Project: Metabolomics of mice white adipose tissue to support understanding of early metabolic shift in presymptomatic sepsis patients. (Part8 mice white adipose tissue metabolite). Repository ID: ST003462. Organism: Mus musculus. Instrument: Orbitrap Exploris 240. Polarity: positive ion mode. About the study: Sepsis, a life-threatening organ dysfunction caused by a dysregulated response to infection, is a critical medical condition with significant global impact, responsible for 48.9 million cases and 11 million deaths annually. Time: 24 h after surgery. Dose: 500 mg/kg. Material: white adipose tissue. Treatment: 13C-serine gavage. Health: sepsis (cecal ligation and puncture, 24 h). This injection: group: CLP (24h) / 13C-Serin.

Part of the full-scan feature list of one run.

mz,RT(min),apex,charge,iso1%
823.770,6.87,2.7e5,-,-
781.090,6.87,2.5e5,-,-
755.372,6.87,2.3e5,-,-
710.083,6.87,2.0e5,-,-
823.679,6.87,1.9e5,-,-
187.133,6.87,1.6e5,-,-
137.096,6.87,1.5e5,-,-
139.075,6.87,1.0e5,-,-
67.054,6.87,8.9e4,-,-
652.412,6.88,7.3e5,-,-
109.101,6.88,4.5e5,-,-
729.865,6.88,2.3e5,-,-
730.079,6.88,1.7e5,-,-
685.327,6.89,5.6e5,3,98
785.855,6.89,4.0e5,-,-
785.931,6.89,3.8e5,-,-
705.883,6.89,3.4e5,-,-
809.082,6.89,3.2e5,3,103
163.039,6.89,3.2e5,-,-
729.938,6.89,2.6e5,-,-
149.023,6.89,2.4e5,-,-
467.284,6.89,1.9e5,-,-
768.741,6.89,1.8e5,3,150
851.335,6.89,1.4e5,-,-
245.150,6.90,5.4e5,-,-
241.068,6.90,3.3e5,-,-
364.224,6.90,3.2e5,-,-
648.327,6.90,2.1e5,-,-
372.259,6.90,1.7e5,-,-
113.096,6.90,1.2e5,-,-
815.433,6.91,4.5e5,-,-
140.107,6.91,4.2e5,-,-
95.085,6.91,4.1e5,-,-
792.807,6.91,3.2e5,-,-
581.325,6.91,3.1e5,2,58
786.964,6.91,1.6e5,-,-
780.974,6.91,1.5e5,-,-
245.186,6.92,7.1e5,-,-
696.439,6.92,5.5e5,-,-
348.722,6.92,4.4e5,-,-
910.458,6.92,3.9e5,-,-
807.017,6.92,3.7e5,-,-
357.236,6.92,3.3e5,-,-
489.296,6.92,2.7e5,-,-
111.044,6.92,1.4e5,-,-
841.790,6.92,1.2e5,-,-
686.721,6.93,8.7e5,3,110
836.924,6.93,8.7e5,1,60
783.659,6.93,6.1e5,-,-
185.128,6.93,6.0e5,-,-
910.125,6.93,5.1e5,-,-
784.752,6.93,4.8e5,3,154
669.940,6.93,4.1e5,-,-
786.163,6.93,3.1e5,-,-
786.419,6.93,2.1e5,-,-
128.107,6.93,2.0e5,-,-
620.079,6.95,8.0e5,-,-
766.714,6.95,4.1e5,-,-
805.051,6.95,3.8e5,-,-
805.198,6.95,3.7e5,-,-
805.248,6.95,2.6e5,-,-
743.080,6.95,2.5e5,-,-
87.044,6.95,2.2e5,-,-
578.375,6.95,1.6e5,-,-
408.251,6.95,1.5e5,-,-
308.900,6.95,1.3e5,-,-
702.367,6.96,8.0e5,-,-
702.117,6.96,6.0e5,2,129
379.249,6.96,5.8e5,-,-
498.804,6.96,5.3e5,2,65
294.179,6.96,5.0e5,-,-
689.816,6.96,4.8e5,-,-
227.175,6.96,4.6e5,-,-
936.152,6.96,4.6e5,-,-
73.707,6.96,4.1e5,-,-
766.857,6.96,3.7e5,-,-
740.465,6.96,3.7e5,-,-
511.309,6.96,3.5e5,2,49
272.197,6.96,3.2e5,-,-
702.869,6.96,3.0e5,-,-
771.422,6.96,1.8e5,-,-
237.170,6.96,1.5e5,-,-
201.112,6.96,1.5e5,-,-
72.081,6.96,1.5e5,-,-
706.414,6.97,4.1e5,-,-
453.344,6.97,3.9e5,-,-
115.075,6.97,3.2e5,-,-
536.338,6.98,8.5e5,2,64
673.578,6.98,7.1e5,-,-
840.966,6.98,6.6e5,-,-
841.218,6.98,4.9e5,-,-
533.323,6.98,3.5e5,-,-
279.170,6.98,3.1e5,-,-
871.710,6.98,2.4e5,-,-
136.022,6.98,1.2e5,-,-
401.262,6.99,8.5e5,-,-
163.977,6.99,2.5e5,-,-
281.196,6.99,1.5e5,-,-
84.044,6.99,1.1e5,-,-
826.852,7.00,9.3e5,-,-
763.249,7.00,8.5e5,-,-
344.255,7.00,8.0e5,1,20
826.768,7.00,7.5e5,3,113
763.173,7.00,7.3e5,-,-
763.479,7.00,7.1e5,-,-
826.686,7.00,6.8e5,3,148
763.556,7.00,6.5e5,-,-
901.927,7.00,6.0e5,-,-
763.634,7.00,5.5e5,-,-
827.185,7.00,5.3e5,-,-
709.018,7.00,5.0e5,-,-
902.110,7.00,4.8e5,-,-
708.874,7.00,4.1e5,-,-
555.336,7.00,3.6e5,-,-
901.747,7.00,3.5e5,-,-
826.603,7.00,3.5e5,-,-
827.268,7.00,3.3e5,-,-
902.291,7.00,3.1e5,-,-
763.095,7.00,2.9e5,-,-
366.236,7.00,2.8e5,-,-
685.391,7.00,2.3e5,-,-
708.661,7.00,1.8e5,-,-
763.786,7.00,1.3e5,-,-
133.086,7.00,9.1e4,-,-
535.804,7.01,6.4e5,2,64
299.110,7.01,5.5e5,-,-
901.837,7.01,5.4e5,-,-
685.056,7.01,4.2e5,-,-
277.128,7.01,3.9e5,-,-
760.824,7.01,2.9e5,-,-
195.099,7.01,2.6e5,-,-
761.024,7.01,2.6e5,-,-
197.078,7.01,2.5e5,-,-
760.622,7.01,2.4e5,-,-
843.446,7.01,1.9e5,-,-
111.092,7.01,1.6e5,-,-
157.086,7.01,1.5e5,-,-
775.114,7.01,1.4e5,-,-
245.100,7.01,1.2e5,-,-
140.107,7.01,1.1e5,-,-
423.275,7.02,8.3e5,2,49
795.431,7.02,8.1e5,-,-
227.212,7.02,6.3e5,-,-
788.914,7.02,6.3e5,2,53
796.147,7.02,6.1e5,-,-
696.379,7.02,5.8e5,-,-
788.747,7.02,5.5e5,3,88
417.250,7.02,5.2e5,-,-
696.129,7.02,5.1e5,2,95
928.002,7.02,4.7e5,3,89
861.991,7.02,4.3e5,2,101
696.504,7.02,4.2e5,-,-
789.249,7.02,3.6e5,-,-
772.381,7.02,3.0e5,2,78
927.835,7.02,2.8e5,3,195
577.350,7.02,2.7e5,-,-
803.421,7.02,2.0e5,-,-
111.080,7.02,8.4e4,-,-
696.254,7.03,7.6e5,-,-
779.295,7.03,4.8e5,-,-
795.289,7.03,4.1e5,1,72
779.149,7.03,3.9e5,-,-
346.234,7.03,2.1e5,-,-
116.107,7.03,1.9e5,-,-
249.170,7.03,1.2e5,-,-
99.044,7.03,1.2e5,-,-
946.695,7.03,1.1e5,-,-
102.128,7.03,8.4e4,-,-
635.840,7.04,8.5e5,2,95
445.288,7.04,8.3e5,2,43
778.432,7.04,5.1e5,3,115
847.450,7.04,4.8e5,3,94
376.226,7.04,4.4e5,-,-
818.207,7.04,3.3e5,-,-
212.176,7.04,2.8e5,-,-
818.258,7.04,2.7e5,-,-
599.362,7.04,2.6e5,-,-
818.308,7.04,2.2e5,-,-
818.359,7.04,1.6e5,-,-
736.865,7.04,1.5e5,-,-
231.159,7.04,1.1e5,-,-
271.115,7.04,1.0e5,-,-
432.280,7.04,7.9e4,-,-
665.694,7.06,5.2e5,3,115
812.015,7.06,4.2e5,-,-
967.516,7.06,3.8e5,-,-
710.390,7.06,3.6e5,-,-
774.216,7.06,3.2e5,-,-
213.110,7.06,3.2e5,-,-
111.117,7.06,3.1e5,-,-
811.586,7.06,3.0e5,-,-
710.514,7.06,2.7e5,-,-
158.118,7.06,2.6e5,-,-
967.769,7.06,2.6e5,-,-
774.416,7.06,2.5e5,-,-
710.641,7.06,2.3e5,-,-
378.239,7.06,2.2e5,-,-
69.070,7.06,2.1e5,-,-
728.398,7.06,1.9e5,-,-
621.375,7.06,1.7e5,-,-
123.080,7.06,1.6e5,-,-
467.302,7.07,8.6e5,2,49
559.345,7.07,8.5e5,-,-
741.412,7.07,8.3e5,2,62
203.121,7.07,6.3e5,-,-
741.160,7.07,5.9e5,2,136
364.233,7.07,4.8e5,-,-
465.224,7.07,4.2e5,-,-
593.331,7.07,3.8e5,-,-
442.730,7.07,3.4e5,-,-
707.637,7.07,3.3e5,-,-
593.531,7.07,3.3e5,-,-
581.327,7.07,3.0e5,-,-
141.091,7.07,2.6e5,-,-
593.129,7.07,2.5e5,-,-
707.386,7.07,2.3e5,-,-
879.633,7.07,1.4e5,-,-
225.110,7.07,1.1e5,-,-
221.138,7.07,9.9e4,-,-
83.085,7.07,7.7e4,-,-
149.023,7.07,7.5e4,-,-
325.222,7.08,6.3e5,1,16
541.277,7.08,5.0e5,-,-
453.344,7.08,3.1e5,-,-
879.204,7.08,2.7e5,-,-
856.118,7.08,2.5e5,3,125
879.492,7.08,2.2e5,-,-
602.798,7.08,2.1e5,-,-
769.427,7.08,1.6e5,-,-
347.204,7.08,1.5e5,-,-
165.091,7.08,1.4e5,-,-
342.249,7.08,1.1e5,-,-
489.315,7.09,8.2e5,2,44
541.027,7.09,3.6e5,2,80
879.347,7.09,2.5e5,-,-
690.743,7.09,2.3e5,3,122
350.208,7.09,1.4e5,-,-
769.683,7.09,8.6e4,-,-
702.390,7.10,6.3e5,-,-
259.202,7.10,2.6e5,-,-
838.426,7.10,2.6e5,-,-
771.947,7.10,2.4e5,-,-
702.990,7.10,2.4e5,-,-
758.728,7.10,2.3e5,3,91
209.116,7.10,7.4e4,-,-
684.131,7.11,8.4e5,2,52
511.328,7.11,8.1e5,2,54
245.138,7.11,6.0e5,-,-
285.131,7.11,5.4e5,-,-
88.022,7.11,5.3e5,-,-
683.881,7.11,5.1e5,2,117
620.009,7.11,5.1e5,3,119
765.144,7.11,4.1e5,-,-
765.002,7.11,4.1e5,-,-
765.290,7.11,4.0e5,-,-
765.431,7.11,3.4e5,-,-
859.723,7.11,2.9e5,-,-
764.861,7.11,2.7e5,-,-
892.334,7.11,2.3e5,-,-
819.964,7.11,2.0e5,-,-
730.837,7.11,1.8e5,-,-
207.099,7.11,1.6e5,-,-
912.175,7.11,1.5e5,-,-
820.953,7.11,1.0e5,-,-
121.101,7.11,8.1e4,-,-
86.096,7.11,7.3e4,-,-
619.577,7.12,6.6e5,-,-
481.400,7.12,5.6e5,-,-
544.316,7.12,3.5e5,-,-
306.155,7.12,2.3e5,-,-
656.373,7.12,1.9e5,-,-
343.136,7.12,1.6e5,-,-
119.959,7.12,1.1e5,-,-
139.112,7.12,9.5e4,-,-
533.341,7.13,7.5e5,2,50
449.276,7.13,5.1e5,-,-
825.433,7.13,4.5e5,3,133
619.327,7.13,4.2e5,2,84
752.274,7.13,2.9e5,-,-
752.165,7.13,1.9e5,-,-
671.360,7.13,1.8e5,-,-
799.424,7.13,1.5e5,-,-
821.689,7.13,1.4e5,-,-
219.138,7.15,8.9e5,-,-
229.143,7.15,6.1e5,-,-
335.134,7.15,5.5e5,-,-
301.162,7.15,5.5e5,-,-
692.576,7.15,5.3e5,-,-
692.275,7.15,4.2e5,-,-
723.706,7.15,3.3e5,-,-
915.260,7.15,2.9e5,-,-
846.058,7.15,2.8e5,-,-
752.052,7.15,2.6e5,-,-
692.175,7.15,2.5e5,-,-
269.136,7.15,2.0e5,-,-
264.873,7.15,1.4e5,-,-
118.979,7.15,1.4e5,-,-
304.175,7.15,1.3e5,-,-
246.170,7.15,1.1e5,-,-
158.096,7.15,1.1e5,-,-
769.083,7.16,9.2e5,-,-
555.354,7.16,7.5e5,2,53
831.963,7.16,6.9e5,-,-
865.218,7.16,6.6e5,-,-
768.971,7.16,6.5e5,3,148
769.418,7.16,6.3e5,-,-
864.966,7.16,5.8e5,2,104
865.090,7.16,5.7e5,-,-
832.055,7.16,5.5e5,-,-
692.376,7.16,4.3e5,-,-
831.874,7.16,4.3e5,-,-
768.859,7.16,4.2e5,3,217
373.090,7.16,3.9e5,-,-
692.475,7.16,3.7e5,-,-
414.237,7.16,3.7e5,-,-
832.147,7.16,3.6e5,-,-
915.058,7.16,3.5e5,-,-
241.141,7.16,3.3e5,-,-
915.158,7.16,3.1e5,-,-
833.420,7.16,3.1e5,-,-
408.742,7.16,3.0e5,-,-
186.149,7.16,2.5e5,-,-
168.138,7.16,2.5e5,-,-
807.202,7.16,2.2e5,-,-
833.238,7.16,1.9e5,-,-
88.968,7.16,1.6e5,-,-
821.862,7.16,1.2e5,-,-
577.367,7.17,7.1e5,-,-
151.112,7.17,5.8e5,-,-
321.131,7.17,5.3e5,-,-
839.864,7.17,4.7e5,-,-
223.130,7.17,4.5e5,-,-
169.122,7.17,3.6e5,-,-
757.129,7.17,3.3e5,-,-
756.879,7.17,3.0e5,-,-
833.603,7.17,1.9e5,-,-
137.096,7.17,1.8e5,-,-
187.133,7.17,1.2e5,-,-
538.803,7.18,7.4e5,2,43
107.085,7.18,5.8e5,-,-
834.443,7.18,4.4e5,2,58
358.270,7.18,3.3e5,-,-
866.141,7.18,3.2e5,-,-
81.070,7.18,2.3e5,-,-
378.239,7.18,2.2e5,-,-
163.075,7.18,1.9e5,-,-
845.706,7.18,1.6e5,-,-
113.096,7.18,1.5e5,-,-
195.099,7.18,1.5e5,-,-
109.065,7.18,9.6e4,-,-
824.038,7.19,8.4e5,-,-
823.638,7.19,7.8e5,-,-
653.344,7.19,7.4e5,-,-
653.093,7.19,5.5e5,2,116
823.438,7.19,5.5e5,-,-
599.381,7.19,5.2e5,2,64
824.239,7.19,4.8e5,-,-
661.328,7.19,4.4e5,-,-
661.078,7.19,4.1e5,2,81
665.608,7.19,3.8e5,-,-
686.700,7.19,3.5e5,-,-
870.455,7.19,2.5e5,1,56
686.868,7.19,2.0e5,-,-
846.115,7.19,1.9e5,-,-
845.448,7.19,1.7e5,-,-
173.961,7.19,1.3e5,-,-
364.223,7.20,8.4e5,-,-
842.971,7.20,5.8e5,2,58
842.720,7.20,2.8e5,2,165
946.488,7.20,2.0e5,-,-
847.768,7.20,1.7e5,-,-
382.837,7.20,1.4e5,-,-
87.080,7.20,1.4e5,-,-
99.080,7.20,1.2e5,-,-
116.071,7.20,9.8e4,-,-
687.365,7.21,6.7e5,-,-
386.205,7.21,5.2e5,-,-
273.167,7.21,5.2e5,-,-
643.406,7.21,3.8e5,-,-
761.026,7.21,2.3e5,-,-
207.099,7.21,1.8e5,-,-
175.133,7.21,1.5e5,-,-
180.102,7.21,1.5e5,-,-
197.117,7.21,1.3e5,-,-
245.100,7.21,1.1e5,-,-
205.988,7.21,1.0e5,-,-
630.525,7.22,8.5e5,3,58
630.692,7.22,7.5e5,-,-
756.228,7.22,7.3e5,1,35
757.030,7.22,6.5e5,-,-
945.283,7.22,4.6e5,2,80
945.534,7.22,4.6e5,-,-
687.115,7.22,4.3e5,2,103
293.186,7.22,4.3e5,-,-
630.358,7.22,3.9e5,-,-
631.026,7.22,3.8e5,-,-
117.091,7.22,3.1e5,-,-
207.159,7.22,2.4e5,-,-
145.101,7.22,2.0e5,-,-
215.128,7.22,1.4e5,-,-
